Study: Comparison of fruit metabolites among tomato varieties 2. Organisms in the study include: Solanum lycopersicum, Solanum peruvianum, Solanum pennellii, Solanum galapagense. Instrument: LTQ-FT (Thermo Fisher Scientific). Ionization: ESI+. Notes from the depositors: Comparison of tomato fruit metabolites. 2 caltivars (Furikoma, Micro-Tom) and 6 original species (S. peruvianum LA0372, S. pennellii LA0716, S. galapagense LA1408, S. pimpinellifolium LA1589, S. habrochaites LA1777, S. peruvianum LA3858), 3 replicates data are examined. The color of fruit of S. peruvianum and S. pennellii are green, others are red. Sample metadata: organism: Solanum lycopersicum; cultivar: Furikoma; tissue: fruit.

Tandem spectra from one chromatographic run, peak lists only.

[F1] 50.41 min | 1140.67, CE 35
(1082.58, 100)
(1081.60, 65)
(1122.53, 42)
(1121.57, 23)
(1011.56, 4)

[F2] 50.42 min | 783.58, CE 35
(502.30, 100)
(558.56, 81)
(503.27, 67)
(520.38, 42)
(455.32, 41)
(763.51, 32)
(685.35, 29)
(761.52, 28)
(504.26, 26)
(642.54, 25)
(671.57, 23)
(559.35, 20)
(521.41, 20)
(547.35, 15)
(725.77, 14)
(462.94, 14)
(444.36, 13)
(319.42, 13)

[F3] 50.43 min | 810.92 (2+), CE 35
(736.56, 100)
(679.89, 34)
(680.50, 19)
(1164.50, 19)
(788.51, 13)
(666.01, 13)
(722.35, 10)
(787.82, 10)
(1165.48, 10)
(737.40, 9)
(1065.44, 8)
(793.12, 7)
(723.05, 7)
(1221.53, 6)
(727.70, 5)
(1222.49, 5)

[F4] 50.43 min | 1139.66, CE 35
(1081.53, 100)
(1121.57, 35)

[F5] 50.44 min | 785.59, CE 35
(553.51, 100)
(644.35, 68)
(388.38, 21)
(504.41, 21)
(387.36, 13)
(503.37, 12)
(271.18, 12)
(645.11, 10)
(541.84, 9)
(505.24, 8)
(602.64, 8)
(705.68, 7)
(749.63, 7)
(507.22, 7)
(287.46, 7)
(443.31, 7)
(319.60, 7)
(521.15, 6)

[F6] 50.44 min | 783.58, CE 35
(559.01, 100)
(502.44, 72)
(520.15, 58)
(503.36, 50)
(642.34, 26)
(559.67, 22)
(553.36, 15)
(761.79, 14)
(521.33, 14)
(629.28, 13)
(554.06, 12)
(701.34, 12)
(765.50, 12)
(455.30, 12)
(547.29, 11)
(599.50, 11)
(339.30, 10)
(620.59, 10)

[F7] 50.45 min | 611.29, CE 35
(450.28, 100)
(399.28, 73)
(449.28, 58)
(398.27, 58)
(579.29, 37)
(397.25, 30)
(448.31, 19)
(438.24, 13)
(195.06, 12)
(196.12, 10)
(437.25, 10)
(370.32, 10)
(367.29, 10)
(366.32, 9)
(436.28, 7)
(369.32, 6)
(368.37, 5)
(594.31, 5)

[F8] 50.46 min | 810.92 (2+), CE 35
(736.33, 100)
(737.03, 72)
(679.81, 44)
(680.43, 39)
(1164.48, 28)
(788.10, 26)
(666.02, 22)
(1165.58, 13)
(723.07, 12)
(722.39, 11)
(727.66, 10)
(1065.36, 9)
(1221.49, 9)
(1222.50, 8)
(793.17, 8)
(794.01, 7)
(1066.44, 7)
(456.28, 4)

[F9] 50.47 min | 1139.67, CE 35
(1081.53, 100)
(1121.56, 39)

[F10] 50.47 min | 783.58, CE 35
(502.44, 100)
(521.41, 43)
(558.94, 42)
(520.27, 34)
(472.14, 33)
(691.25, 32)
(503.47, 25)
(642.86, 19)
(765.74, 18)
(609.53, 17)
(642.25, 15)
(554.03, 14)
(681.78, 14)
(727.23, 13)
(478.45, 13)
(447.40, 12)
(487.32, 12)
(319.48, 12)

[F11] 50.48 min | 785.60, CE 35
(644.32, 100)
(553.36, 85)
(503.50, 33)
(504.40, 26)
(388.38, 25)
(763.33, 24)
(520.37, 19)
(767.34, 19)
(554.23, 16)
(286.23, 15)
(707.84, 15)
(375.14, 14)
(680.41, 14)
(478.53, 14)
(502.24, 14)
(705.45, 13)
(505.23, 12)
(455.10, 12)

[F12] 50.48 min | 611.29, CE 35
(450.18, 100)
(399.25, 86)
(398.22, 60)
(449.24, 56)
(579.22, 40)
(397.20, 31)
(448.27, 23)
(438.19, 15)
(367.28, 10)
(366.23, 10)
(437.18, 9)
(195.15, 9)
(196.19, 9)
(370.27, 8)
(369.27, 7)
(368.34, 7)
(593.23, 7)
(365.19, 7)

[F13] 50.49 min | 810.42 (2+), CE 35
(736.37, 100)
(737.00, 71)
(679.88, 51)
(680.50, 37)
(1164.53, 28)
(722.63, 21)
(787.83, 15)
(788.43, 14)
(665.81, 14)
(1165.54, 14)
(1065.51, 12)
(793.49, 12)
(1221.43, 12)
(666.43, 10)
(1222.50, 9)
(1066.45, 6)
(994.50, 5)
(801.79, 5)

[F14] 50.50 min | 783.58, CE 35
(558.83, 100)
(553.59, 60)
(502.45, 56)
(471.63, 47)
(521.47, 35)
(671.58, 32)
(737.28, 20)
(612.16, 19)
(472.53, 19)
(520.49, 18)
(319.33, 18)
(685.88, 16)
(642.56, 16)
(559.45, 16)
(756.23, 13)
(503.51, 13)
(620.29, 13)
(713.56, 12)

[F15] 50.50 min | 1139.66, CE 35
(1081.51, 100)
(1121.59, 38)
(1010.54, 4)

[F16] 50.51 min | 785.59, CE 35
(553.47, 100)
(644.39, 85)
(659.12, 28)
(520.26, 23)
(504.33, 22)
(649.63, 19)
(739.79, 19)
(506.73, 15)
(502.39, 14)
(768.13, 11)
(521.42, 11)
(388.67, 11)
(371.33, 11)
(762.66, 11)
(727.28, 10)
(319.49, 10)
(602.46, 9)
(522.85, 8)

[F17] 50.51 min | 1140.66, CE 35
(1082.59, 100)
(1081.63, 67)
(1122.58, 39)
(1121.62, 25)

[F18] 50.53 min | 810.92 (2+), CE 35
(736.31, 100)
(737.00, 93)
(679.80, 61)
(680.46, 49)
(788.12, 34)
(1164.50, 31)
(1165.49, 19)
(1065.41, 17)
(1221.47, 17)
(665.81, 16)
(722.33, 12)
(723.06, 12)
(727.72, 10)
(793.59, 10)
(994.48, 10)
(666.43, 9)
(1222.54, 8)
(1066.58, 7)

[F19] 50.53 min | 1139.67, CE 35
(1081.53, 100)
(1121.58, 39)
(1010.50, 5)

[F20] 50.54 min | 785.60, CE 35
(644.55, 100)
(502.23, 48)
(553.60, 43)
(767.31, 36)
(520.40, 34)
(739.20, 21)
(504.39, 20)
(503.61, 16)
(478.57, 15)
(375.00, 13)
(523.42, 13)
(649.34, 13)
(505.38, 12)
(656.71, 12)
(501.41, 12)
(525.40, 11)
(521.25, 9)
(754.14, 9)

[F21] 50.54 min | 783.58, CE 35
(503.51, 100)
(559.28, 89)
(520.36, 85)
(502.37, 74)
(553.68, 73)
(471.63, 60)
(478.31, 56)
(740.29, 45)
(628.92, 44)
(319.17, 41)
(455.37, 38)
(723.30, 38)
(521.46, 32)
(737.08, 28)
(763.90, 27)
(667.04, 24)
(637.88, 24)
(600.46, 24)

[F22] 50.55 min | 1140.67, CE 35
(1082.56, 100)
(1081.58, 51)
(1122.62, 36)
(1121.74, 23)

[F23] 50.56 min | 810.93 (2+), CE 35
(736.57, 100)
(680.05, 58)
(1164.45, 18)
(737.39, 13)
(722.63, 12)
(666.09, 12)
(1165.52, 11)
(788.46, 10)
(793.52, 9)
(1065.37, 8)
(787.81, 8)
(994.46, 7)
(1221.54, 7)
(680.88, 6)
(1222.58, 6)
(1066.38, 5)

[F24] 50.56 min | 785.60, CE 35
(553.47, 100)
(644.53, 63)
(504.36, 29)
(554.13, 27)
(502.43, 21)
(643.33, 19)
(767.43, 11)
(739.50, 10)
(505.52, 10)
(729.43, 9)
(455.19, 8)
(520.22, 8)
(575.45, 8)
(503.51, 8)
(430.23, 8)
(370.30, 7)
(473.06, 6)
(753.90, 6)

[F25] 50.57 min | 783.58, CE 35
(559.25, 100)
(503.40, 76)
(502.27, 67)
(765.51, 37)
(337.19, 35)
(701.32, 31)
(521.24, 31)
(520.37, 28)
(553.82, 27)
(480.78, 22)
(319.17, 19)
(599.38, 17)
(551.30, 16)
(443.29, 15)
(642.53, 14)
(620.48, 13)
(605.74, 12)
(504.33, 12)

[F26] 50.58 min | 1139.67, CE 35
(1081.53, 100)
(1121.56, 39)

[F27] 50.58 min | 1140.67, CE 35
(1082.57, 100)
(1122.59, 45)
(1081.54, 22)
(1121.59, 6)
(1011.57, 5)

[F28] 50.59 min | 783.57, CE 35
(502.37, 100)
(558.56, 79)
(559.36, 73)
(455.39, 57)
(537.81, 49)
(472.36, 38)
(701.51, 29)
(707.81, 27)
(503.33, 25)
(642.57, 24)
(726.42, 23)
(319.66, 22)
(369.04, 20)
(520.28, 16)
(763.39, 13)
(618.78, 13)
(700.62, 12)
(576.33, 12)

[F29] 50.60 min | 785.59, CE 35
(553.44, 100)
(644.41, 55)
(700.08, 26)
(486.51, 20)
(387.34, 17)
(571.32, 15)
(703.03, 15)
(505.43, 15)
(504.43, 12)
(729.27, 12)
(503.39, 10)
(643.24, 10)
(283.19, 9)
(463.46, 9)
(650.15, 9)
(554.50, 9)
(742.29, 8)
(767.64, 6)

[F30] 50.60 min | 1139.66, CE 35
(1081.59, 100)
(1121.57, 41)
(1010.57, 4)

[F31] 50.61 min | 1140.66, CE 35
(1082.54, 100)
(1081.53, 69)
(1122.56, 40)
(1121.61, 30)

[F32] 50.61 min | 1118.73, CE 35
(1041.16, 100)
(496.38, 77)
(1072.92, 44)
(739.57, 43)
(758.36, 40)
(1030.63, 36)
(1101.95, 29)
(778.92, 23)
(813.13, 21)
(875.37, 15)
(1091.53, 15)
(419.30, 13)

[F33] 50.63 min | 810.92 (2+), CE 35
(736.52, 100)
(680.04, 49)
(1164.53, 19)
(788.10, 16)
(737.39, 13)
(665.95, 10)
(793.54, 10)
(1165.63, 10)
(1065.45, 9)
(723.07, 9)
(1221.42, 7)
(722.35, 7)
(727.69, 6)
(680.90, 5)
(1222.60, 5)

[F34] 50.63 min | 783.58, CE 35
(502.42, 100)
(553.82, 87)
(503.39, 82)
(558.94, 73)
(520.46, 62)
(521.36, 59)
(576.62, 41)
(765.35, 37)
(642.45, 36)
(600.54, 30)
(471.56, 28)
(506.33, 27)
(319.41, 24)
(293.44, 22)
(687.46, 22)
(620.78, 22)
(643.13, 21)
(761.60, 21)

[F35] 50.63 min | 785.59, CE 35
(553.42, 100)
(644.54, 39)
(502.23, 29)
(504.45, 27)
(739.51, 19)
(387.29, 19)
(643.63, 16)
(767.82, 15)
(319.27, 12)
(506.41, 12)
(560.74, 11)
(505.63, 9)
(554.16, 9)
(522.49, 9)
(521.04, 8)
(523.21, 7)
(733.27, 7)
(520.27, 7)

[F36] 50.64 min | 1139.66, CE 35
(1081.54, 100)
(1121.57, 39)

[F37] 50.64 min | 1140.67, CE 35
(1082.56, 100)
(1081.58, 55)
(1122.60, 43)
(1121.63, 20)
(1011.59, 5)

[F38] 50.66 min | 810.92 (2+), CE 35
(736.58, 100)
(680.02, 55)
(788.03, 19)
(1164.48, 16)
(665.98, 13)
(722.52, 11)
(737.39, 11)
(1165.54, 11)
(1065.54, 10)
(793.54, 8)
(1221.53, 7)
(727.84, 6)
(1222.51, 5)
(994.39, 5)
(792.69, 4)
(1066.60, 4)

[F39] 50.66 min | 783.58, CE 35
(502.41, 100)
(558.90, 58)
(503.21, 50)
(553.62, 48)
(520.55, 24)
(319.26, 23)
(455.47, 22)
(521.44, 14)
(478.46, 14)
(569.55, 13)
(724.39, 12)
(575.63, 11)
(547.51, 10)
(642.21, 10)
(600.43, 10)
(670.29, 8)
(473.40, 7)
(631.83, 7)

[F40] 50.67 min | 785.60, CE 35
(553.47, 100)
(505.27, 44)
(644.54, 43)
(504.29, 27)
(520.41, 26)
(767.35, 24)
(687.81, 19)
(502.39, 15)
(503.50, 14)
(614.67, 14)
(283.41, 14)
(554.44, 12)
(548.76, 12)
(621.93, 11)
(516.17, 11)
(767.98, 10)
(313.32, 10)
(673.25, 9)

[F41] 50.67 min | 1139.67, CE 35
(1081.56, 100)
(1121.59, 39)
(1010.42, 5)
(1082.69, 4)

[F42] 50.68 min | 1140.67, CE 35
(1081.59, 100)
(1082.58, 96)
(1122.60, 39)
(1121.61, 37)
(1010.54, 4)

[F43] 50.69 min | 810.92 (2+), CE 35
(736.57, 100)
(680.07, 49)
(1164.59, 18)
(788.04, 13)
(666.07, 11)
(737.45, 11)
(1165.50, 10)
(793.28, 7)
(722.28, 7)
(1065.41, 7)
(680.88, 6)
(1221.56, 6)
(723.00, 5)
(727.75, 4)

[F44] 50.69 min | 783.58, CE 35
(502.32, 100)
(521.46, 85)
(600.53, 50)
(503.38, 46)
(455.26, 45)
(501.22, 44)
(319.23, 42)
(520.48, 37)
(620.02, 29)
(629.21, 26)
(681.35, 26)
(723.53, 20)
(767.54, 18)
(311.17, 17)
(655.22, 17)
(702.96, 16)
(444.57, 16)
(333.33, 15)

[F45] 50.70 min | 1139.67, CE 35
(1081.56, 100)
(1121.59, 39)

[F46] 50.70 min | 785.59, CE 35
(553.44, 100)
(644.50, 41)
(388.45, 15)
(502.39, 11)
(739.64, 11)
(504.40, 9)
(522.57, 9)
(554.28, 9)
(520.40, 9)
(767.60, 7)
(556.25, 6)
(503.46, 6)
(319.11, 6)
(691.41, 6)
(548.03, 5)
(657.69, 5)
(727.47, 5)
(517.20, 4)

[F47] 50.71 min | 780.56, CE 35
(721.37, 100)
(455.32, 20)
(639.52, 18)
(500.47, 17)
(697.37, 16)
(353.33, 14)
(548.21, 13)
(762.32, 12)
(597.51, 12)
(548.93, 12)
(737.37, 12)
(502.47, 12)
(710.39, 9)
(722.39, 9)
(572.39, 8)
(481.79, 7)
(619.06, 7)
(637.61, 5)

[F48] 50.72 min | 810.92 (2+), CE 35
(736.32, 100)
(736.97, 82)
(679.90, 56)
(680.50, 33)
(788.05, 30)
(1164.53, 27)
(666.00, 26)
(722.50, 18)
(1165.53, 16)
(793.35, 13)
(1065.44, 10)
(1221.50, 10)
(723.22, 9)
(728.16, 7)
(994.49, 7)
(794.23, 7)
(1222.61, 6)
(789.00, 5)

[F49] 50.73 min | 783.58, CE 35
(558.88, 100)
(502.39, 62)
(553.72, 42)
(521.63, 25)
(723.92, 22)
(503.29, 19)
(644.35, 19)
(739.36, 18)
(455.48, 17)
(747.30, 16)
(520.28, 15)
(529.13, 15)
(737.39, 14)
(620.14, 14)
(561.28, 13)
(523.25, 10)
(765.40, 8)
(600.48, 8)

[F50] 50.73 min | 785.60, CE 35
(553.48, 100)
(644.62, 63)
(523.06, 60)
(739.64, 46)
(504.26, 33)
(519.53, 22)
(696.27, 18)
(711.12, 17)
(392.54, 17)
(320.31, 16)
(474.59, 16)
(505.36, 14)
(529.20, 13)
(455.31, 12)
(656.83, 12)
(663.36, 11)
(741.28, 11)
(735.36, 11)

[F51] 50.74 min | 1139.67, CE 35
(1081.53, 100)
(1121.60, 40)
(1010.46, 5)

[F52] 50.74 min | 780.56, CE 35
(721.38, 100)
(548.72, 37)
(502.31, 33)
(597.55, 24)
(455.31, 20)
(772.71, 18)
(762.72, 16)
(697.46, 9)
(737.57, 8)
(509.68, 8)
(756.72, 7)
(483.17, 7)
(745.23, 6)
(664.49, 6)
(686.73, 6)
(611.52, 6)
(319.35, 6)
(431.90, 6)

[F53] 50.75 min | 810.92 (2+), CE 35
(736.32, 100)
(736.95, 89)
(679.78, 53)
(680.46, 48)
(1164.51, 32)
(788.08, 30)
(722.54, 23)
(666.00, 23)
(1165.56, 19)
(1065.46, 14)
(1221.54, 14)
(793.09, 13)
(727.57, 9)
(1222.49, 9)
(994.44, 9)
(801.58, 7)
(1066.50, 7)
(789.00, 6)

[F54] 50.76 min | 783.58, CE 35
(503.40, 100)
(502.48, 80)
(520.49, 66)
(521.55, 66)
(559.08, 25)
(606.25, 22)
(642.17, 22)
(727.22, 20)
(385.22, 19)
(739.57, 19)
(478.36, 18)
(573.70, 17)
(591.47, 17)
(309.36, 16)
(349.25, 16)
(629.35, 16)
(554.26, 16)
(680.57, 15)

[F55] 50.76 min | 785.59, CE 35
(553.38, 100)
(644.47, 24)
(767.35, 14)
(520.26, 11)
(502.44, 10)
(388.35, 10)
(575.41, 9)
(746.13, 8)
(560.90, 8)
(352.83, 6)
(742.08, 6)
(687.65, 6)
(548.78, 6)
(739.72, 6)
(370.22, 6)
(505.44, 6)
(601.02, 5)
(631.88, 5)

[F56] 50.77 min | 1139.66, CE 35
(1081.54, 100)
(1121.57, 39)
(1010.61, 5)

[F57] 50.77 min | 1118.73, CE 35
(1031.75, 100)
(339.09, 58)
(506.04, 46)
(885.44, 45)
(496.30, 31)
(937.40, 29)
(936.37, 23)
(419.40, 19)
(384.36, 14)
(1013.33, 13)
(572.04, 13)
(485.14, 11)
(509.12, 10)

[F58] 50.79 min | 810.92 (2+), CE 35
(736.25, 100)
(736.96, 95)
(679.78, 57)
(680.45, 50)
(788.09, 36)
(1164.50, 30)
(665.99, 28)
(722.64, 28)
(1165.54, 20)
(1221.50, 15)
(1065.42, 15)
(793.15, 14)
(727.81, 14)
(994.38, 8)
(1222.60, 8)
(793.95, 6)
(995.46, 5)
(666.83, 5)

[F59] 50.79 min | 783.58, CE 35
(502.32, 100)
(558.55, 83)
(520.50, 58)
(521.21, 47)
(503.36, 41)
(763.57, 30)
(319.29, 21)
(751.97, 19)
(599.80, 18)
(478.59, 17)
(499.49, 15)
(455.20, 14)
(764.24, 13)
(573.41, 12)
(697.11, 12)
(367.57, 12)
(615.67, 10)
(531.81, 10)

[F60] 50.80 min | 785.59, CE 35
(553.30, 100)
(644.58, 57)
(554.04, 42)
(767.58, 38)
(643.87, 36)
(502.49, 30)
(504.52, 29)
(503.44, 27)
(739.87, 23)
(687.42, 21)
(554.70, 20)
(573.43, 20)
(622.94, 19)
(505.52, 18)
(521.35, 17)
(523.50, 16)
(520.11, 15)
(320.29, 15)
